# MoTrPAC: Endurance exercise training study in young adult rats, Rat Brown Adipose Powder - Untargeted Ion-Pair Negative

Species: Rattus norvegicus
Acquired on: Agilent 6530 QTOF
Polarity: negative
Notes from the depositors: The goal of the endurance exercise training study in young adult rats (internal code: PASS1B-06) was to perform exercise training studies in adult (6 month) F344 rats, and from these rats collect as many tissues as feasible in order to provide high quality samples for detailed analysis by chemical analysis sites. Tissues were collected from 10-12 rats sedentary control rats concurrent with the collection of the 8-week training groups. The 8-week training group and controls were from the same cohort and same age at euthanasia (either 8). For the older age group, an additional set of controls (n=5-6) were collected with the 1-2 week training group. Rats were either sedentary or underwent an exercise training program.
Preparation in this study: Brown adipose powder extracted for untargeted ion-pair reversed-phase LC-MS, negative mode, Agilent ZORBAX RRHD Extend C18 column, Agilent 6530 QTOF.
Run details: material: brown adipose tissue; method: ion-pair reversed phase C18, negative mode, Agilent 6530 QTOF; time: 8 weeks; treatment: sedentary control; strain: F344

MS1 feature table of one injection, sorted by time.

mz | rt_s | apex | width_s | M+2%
911.977 | 405 | 2.2e3 | 4 | -
1188.002 | 405 | 2.1e3 | 4 | -
460.955 | 405 | 2.1e3 | 10 | -
250.973 | 406 | 8.8e3 | 5 | -
341.005 | 406 | 6.0e3 | 8 | -
470.900 | 406 | 5.9e3 | 5 | -
468.900 | 406 | 5.6e3 | 5 | -
1130.959 | 406 | 5.0e3 | 7 | 67
1001.003 | 406 | 3.7e3 | 6 | -
592.936 | 406 | 3.6e3 | 10 | -
764.949 | 406 | 3.5e3 | 8 | -
1106.975 | 406 | 3.3e3 | 5 | -
469.902 | 406 | 3.3e3 | 5 | -
1105.976 | 406 | 3.0e3 | 6 | -
1191.009 | 406 | 2.7e3 | 6 | -
466.903 | 406 | 2.7e3 | 4 | -
666.058 | 406 | 2.6e3 | 6 | -
570.281 | 406 | 2.4e3 | 8 | -
1101.990 | 406 | 2.4e3 | 4 | -
838.074 | 406 | 2.3e3 | 4 | -
1180.017 | 406 | 2.2e3 | 4 | -
594.931 | 406 | 2.2e3 | 6 | -
740.967 | 406 | 2.0e3 | 5 | -
1086.020 | 406 | 2.0e3 | 4 | -
534.187 | 407 | 2.3e3 | 9 | -
502.988 | 408 | 7.5e3 | 8 | -
679.011 | 409 | 3.7e3 | 6 | -
524.971 | 409 | 3.6e3 | 9 | -
768.959 | 409 | 3.1e3 | 10 | -
526.965 | 409 | 2.5e3 | 7 | -
373.023 | 410 | 9.5e3 | 6 | -
435.021 | 410 | 8.0e3 | 4 | -
506.998 | 410 | 5.8e3 | 8 | -
437.016 | 410 | 4.3e3 | 5 | -
369.051 | 410 | 3.6e3 | 4 | -
313.002 | 410 | 3.0e3 | 7 | -
323.028 | 410 | 2.0e3 | 5 | -
263.008 | 411 | 9.5e3 | 5 | 38
367.054 | 411 | 9.0e3 | 5 | -
305.055 | 411 | 8.5e3 | 5 | -
349.081 | 411 | 7.4e3 | 4 | -
543.077 | 411 | 7.0e3 | 4 | -
395.004 | 411 | 6.7e3 | 7 | -
439.029 | 411 | 6.4e3 | 6 | -
457.003 | 411 | 6.1e3 | 6 | 51
445.048 | 411 | 5.2e3 | 5 | -
431.084 | 411 | 4.8e3 | 5 | -
218.981 | 411 | 4.7e3 | 7 | -
493.084 | 411 | 4.6e3 | 4 | -
352.955 | 411 | 4.5e3 | 6 | -
387.057 | 411 | 4.5e3 | 5 | -
355.099 | 411 | 4.2e3 | 4 | -
513.015 | 411 | 4.1e3 | 7 | -
611.042 | 411 | 4.1e3 | 5 | -
389.036 | 411 | 4.1e3 | 5 | -
319.018 | 411 | 3.8e3 | 7 | -
561.050 | 411 | 3.4e3 | 5 | -
565.058 | 411 | 3.0e3 | 4 | -
583.032 | 411 | 2.7e3 | 5 | -
469.052 | 411 | 2.3e3 | 5 | -
528.981 | 411 | 2.2e3 | 10 | -
410.988 | 411 | 2.0e3 | 9 | -
379.039 | 412 | 7.4e3 | 7 | -
261.030 | 412 | 6.6e3 | 7 | -
185.043 | 412 | 5.2e3 | 6 | -
499.052 | 412 | 4.6e3 | 5 | -
401.021 | 412 | 3.9e3 | 7 | -
477.007 | 412 | 3.9e3 | 6 | -
300.985 | 412 | 3.8e3 | 6 | -
521.033 | 412 | 2.8e3 | 4 | -
311.073 | 412 | 2.5e3 | 4 | -
416.994 | 412 | 2.3e3 | 5 | -
349.044 | 412 | 2.3e3 | 3 | -
189.041 | 413 | 3.7e3 | 7 | -
425.034 | 413 | 3.5e3 | 7 | -
478.090 | 413 | 3.3e3 | 6 | -
426.077 | 413 | 2.7e3 | 6 | -
1001.918 | 413 | 2.2e3 | 4 | -
434.959 | 413 | 2.1e3 | 8 | -
180.842 | 414 | 7.1e3 | 6 | -
178.845 | 414 | 7.1e3 | 6 | -
132.924 | 414 | 6.9e3 | 19 | -
115.921 | 414 | 4.6e3 | 12 | -
346.057 | 414 | 3.7e3 | 5 | -
494.044 | 414 | 2.9e3 | 12 | -
595.044 | 414 | 2.8e3 | 9 | -
500.073 | 414 | 2.8e3 | 5 | -
356.994 | 415 | 5.4e3 | 18 | -
514.983 | 415 | 4.4e3 | 19 | -
191.020 | 415 | 4.3e3 | 6 | -
382.051 | 415 | 3.7e3 | 11 | -
328.058 | 415 | 2.5e3 | 5 | -
467.022 | 415 | 2.0e3 | 6 | -
423.027 | 416 | 8.4e3 | 11 | -
432.981 | 416 | 6.4e3 | 17 | -
255.984 | 416 | 3.6e3 | 18 | -
390.932 | 416 | 3.5e3 | 14 | -
438.995 | 416 | 3.0e3 | 16 | -
385.024 | 416 | 3.0e3 | 6 | -
360.012 | 416 | 2.8e3 | 6 | -
533.229 | 417 | 3.7e3 | 5 | -
569.206 | 418 | 3.9e3 | 5 | -
402.959 | 418 | 3.1e3 | 8 | -
460.134 | 418 | 2.1e3 | 5 | -
288.120 | 419 | 9.4e3 | 6 | -
290.961 | 419 | 5.4e3 | 11 | -
310.102 | 419 | 5.2e3 | 6 | -
304.983 | 419 | 3.9e3 | 8 | -
110.986 | 419 | 3.6e3 | 7 | -
296.973 | 419 | 2.8e3 | 11 | -
310.925 | 419 | 2.6e3 | 15 | -
424.937 | 419 | 2.6e3 | 6 | -
392.930 | 419 | 2.5e3 | 17 | -
308.929 | 419 | 2.2e3 | 17 | -
446.099 | 420 | 2.2e3 | 6 | -
372.961 | 421 | 5.4e3 | 10 | -
454.961 | 421 | 3.3e3 | 10 | -
301.974 | 421 | 2.0e3 | 7 | -
276.942 | 422 | 4.8e3 | 16 | -
400.977 | 422 | 2.9e3 | 15 | -
472.934 | 422 | 2.3e3 | 15 | -
460.975 | 422 | 2.3e3 | 7 | -
378.975 | 422 | 2.2e3 | 11 | -
362.987 | 422 | 2.1e3 | 22 | -
480.985 | 423 | 5.8e3 | 15 | 43
99.926 | 423 | 2.8e3 | 20 | -
425.974 | 423 | 2.3e3 | 8 | -
546.988 | 423 | 2.1e3 | 9 | -
516.955 | 424 | 3.7e3 | 14 | -
438.990 | 424 | 3.5e3 | 10 | -
456.995 | 424 | 3.2e3 | 12 | -
282.958 | 424 | 3.1e3 | 16 | -
311.015 | 424 | 2.5e3 | 10 | -
134.895 | 424 | 2.3e3 | 10 | -
469.026 | 424 | 2.1e3 | 11 | -
556.972 | 425 | 3.4e3 | 12 | -
540.971 | 425 | 3.0e3 | 7 | -
176.988 | 425 | 2.9e3 | 15 | -
334.977 | 425 | 2.8e3 | 17 | -
408.978 | 425 | 2.7e3 | 8 | -
326.981 | 425 | 2.6e3 | 6 | -
596.984 | 425 | 2.2e3 | 15 | -
622.972 | 425 | 2.1e3 | 8 | -
258.992 | 425 | 2.1e3 | 11 | -
340.996 | 426 | 9.0e3 | 14 | -
305.023 | 426 | 5.5e3 | 15 | -
358.947 | 426 | 5.3e3 | 10 | -
522.964 | 426 | 3.6e3 | 9 | -
100.934 | 426 | 3.4e3 | 21 | -
318.972 | 426 | 3.0e3 | 6 | -
505.001 | 427 | 7.0e3 | 10 | -
498.984 | 427 | 7.0e3 | 14 | -
398.982 | 427 | 5.8e3 | 15 | -
387.025 | 427 | 5.5e3 | 12 | -
580.988 | 427 | 3.5e3 | 10 | -
434.952 | 427 | 3.4e3 | 13 | -
587.003 | 427 | 3.2e3 | 10 | -
440.962 | 427 | 3.2e3 | 9 | -
347.011 | 427 | 3.0e3 | 6 | -
598.957 | 427 | 3.0e3 | 11 | -
223.020 | 427 | 2.7e3 | 9 | -
469.032 | 427 | 2.4e3 | 9 | -
538.998 | 427 | 2.1e3 | 14 | -
463.011 | 428 | 7.2e3 | 15 | -
316.979 | 428 | 5.6e3 | 17 | -
374.993 | 428 | 4.8e3 | 18 | -
474.968 | 428 | 4.1e3 | 17 | -
143.992 | 428 | 3.4e3 | 10 | -
131.945 | 428 | 2.3e3 | 20 | -
1086.135 | 429 | 4.4e3 | 11 | -
416.981 | 429 | 4.2e3 | 16 | -
119.947 | 429 | 3.8e3 | 11 | -
229.012 | 429 | 3.7e3 | 11 | -
1108.119 | 429 | 2.8e3 | 3 | -
856.097 | 430 | 5.2e3 | 4 | -
722.059 | 430 | 4.1e3 | 10 | -
726.040 | 430 | 3.8e3 | 4 | -
721.056 | 430 | 3.8e3 | 3 | -
178.018 | 430 | 3.5e3 | 4 | -
796.073 | 430 | 2.3e3 | 5 | -
864.125 | 430 | 2.1e3 | 8 | -
763.030 | 431 | 9.6e3 | 9 | -
892.120 | 431 | 8.4e3 | 5 | -
698.078 | 431 | 8.4e3 | 10 | -
774.096 | 431 | 6.5e3 | 8 | -
832.096 | 431 | 2.9e3 | 8 | -
655.994 | 431 | 2.8e3 | 10 | -
293.176 | 431 | 2.0e3 | 38 | -
681.075 | 432 | 2.3e3 | 9 | -
408.012 | 433 | 3.5e3 | 8 | -
551.043 | 433 | 2.0e3 | 8 | -
576.030 | 434 | 8.6e3 | 9 | 45
764.031 | 434 | 3.6e3 | 9 | -
982.150 | 434 | 3.6e3 | 8 | -
943.624 | 434 | 2.2e3 | 7 | -
1015.637 | 435 | 9.5e3 | 9 | -
1012.629 | 435 | 9.1e3 | 9 | -
954.614 | 435 | 5.9e3 | 9 | -
820.089 | 435 | 3.9e3 | 9 | -
700.075 | 435 | 3.7e3 | 10 | -
